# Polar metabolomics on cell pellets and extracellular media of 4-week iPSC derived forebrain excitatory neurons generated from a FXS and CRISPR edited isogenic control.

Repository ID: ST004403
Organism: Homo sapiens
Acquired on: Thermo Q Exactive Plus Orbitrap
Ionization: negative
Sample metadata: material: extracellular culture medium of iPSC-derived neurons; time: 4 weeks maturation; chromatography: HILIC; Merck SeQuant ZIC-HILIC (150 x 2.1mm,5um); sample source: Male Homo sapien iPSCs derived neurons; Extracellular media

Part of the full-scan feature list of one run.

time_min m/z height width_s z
2.79 76.987 1.1e5 22 -
2.79 203.057 1.0e5 46 -
2.79 79.029 9.5e4 25 -
2.79 118.004 9.1e4 12 -
2.79 109.003 8.8e4 14 -
2.79 84.019 8.1e4 29 -
2.79 136.014 8.0e4 33 -
2.79 132.039 7.8e4 33 -
2.79 201.089 7.6e4 25 -
2.79 72.992 7.3e4 25 -
2.79 106.044 7.3e4 6 -
2.79 124.059 6.6e4 33 -
2.79 137.054 6.6e4 43 -
2.79 121.003 6.0e4 9 -
2.81 147.030 1.5e5 22 -
2.81 239.105 1.4e5 26 -
2.81 131.070 1.3e5 20 -
2.81 177.041 1.1e5 48 -
2.81 176.057 8.7e4 46 -
2.81 160.070 7.5e4 22 -
2.81 240.089 6.6e4 32 -
2.81 269.116 6.3e4 23 -
2.81 176.093 5.3e4 17 -
2.84 336.132 1.1e5 14 1
2.84 735.228 9.2e4 13 -
2.84 131.043 8.8e4 46 -
2.84 146.046 7.0e4 7 -
2.84 572.053 5.4e4 22 1
2.84 253.084 6.8e4 23 -
2.86 255.100 1.1e5 20 -
2.86 149.054 9.5e4 27 -
2.86 158.054 9.4e4 35 -
2.86 170.046 8.0e4 26 -
2.86 199.098 6.5e4 45 -
2.86 92.013 6.0e4 12 -
2.86 168.041 6.0e4 20 -
2.86 135.050 5.2e4 27 -
2.86 163.070 5.2e4 9 -
2.87 398.029 5.7e4 4 -
2.89 398.060 3.0e5 25 -
2.89 88.577 6.4e4 7 -
2.89 139.014 5.9e4 22 -
2.89 170.072 5.6e4 20 -
2.91 126.019 9.1e4 46 -
2.91 227.107 7.8e4 14 -
2.91 220.084 6.2e4 13 -
2.91 122.054 6.2e4 19 -
2.91 119.048 5.9e4 16 -
2.91 421.073 1.0e5 36 -
2.93 184.097 1.1e5 20 -
2.93 98.948 5.7e4 6 -
2.94 498.013 1.8e5 25 -
2.96 398.345 5.9e4 26 -
2.96 398.066 2.7e5 20 -
2.96 609.176 7.8e4 38 1
2.96 398.139 5.7e4 13 -
2.98 124.062 1.2e5 14 -
2.98 107.037 1.1e5 16 -
2.98 136.990 6.0e4 16 -
2.98 152.057 5.3e4 13 -
3.01 819.166 1.5e5 27 -
3.01 398.052 1.0e5 23 -
3.01 198.539 1.0e5 26 -
3.01 401.096 9.4e4 25 -
3.01 99.522 6.9e4 25 -
3.01 78.956 6.6e4 22 -
3.01 436.043 5.7e4 36 -
3.01 78.955 5.6e4 25 -
3.01 398.123 9.2e4 26 -
3.03 398.115 2.6e5 26 1
3.05 398.029 5.2e4 14 -
3.06 398.045 5.2e4 24 -
3.08 170.072 5.6e4 6 -
3.08 189.041 5.2e4 7 -
3.10 227.108 9.1e4 23 -
3.10 158.060 6.3e4 14 -
3.11 398.109 1.6e5 27 -
3.13 752.144 2.7e5 10 1
3.13 356.048 8.2e4 10 -
3.15 176.020 3.6e5 14 -
3.15 190.054 8.7e4 17 -
3.17 135.011 1.9e5 16 -
3.17 774.127 7.8e4 13 1
3.20 176.522 8.2e4 13 -
3.20 285.271 5.4e4 129 -
3.22 574.158 8.8e4 10 -
3.23 375.031 1.3e5 16 -
3.25 82.945 1.5e5 16 -
3.25 84.942 1.0e5 16 -
3.25 102.063 7.6e4 22 -
3.25 130.929 7.2e4 13 -
3.25 352.042 6.3e4 16 -
3.29 117.055 3.5e5 15 -
3.32 99.044 5.6e4 39 -
3.34 132.039 7.8e4 22 -
3.34 189.096 6.7e4 10 -
3.34 106.044 6.4e4 7 -
3.34 131.060 5.4e4 19 -
3.42 227.108 6.6e4 8 -
3.42 186.113 6.2e4 22 -
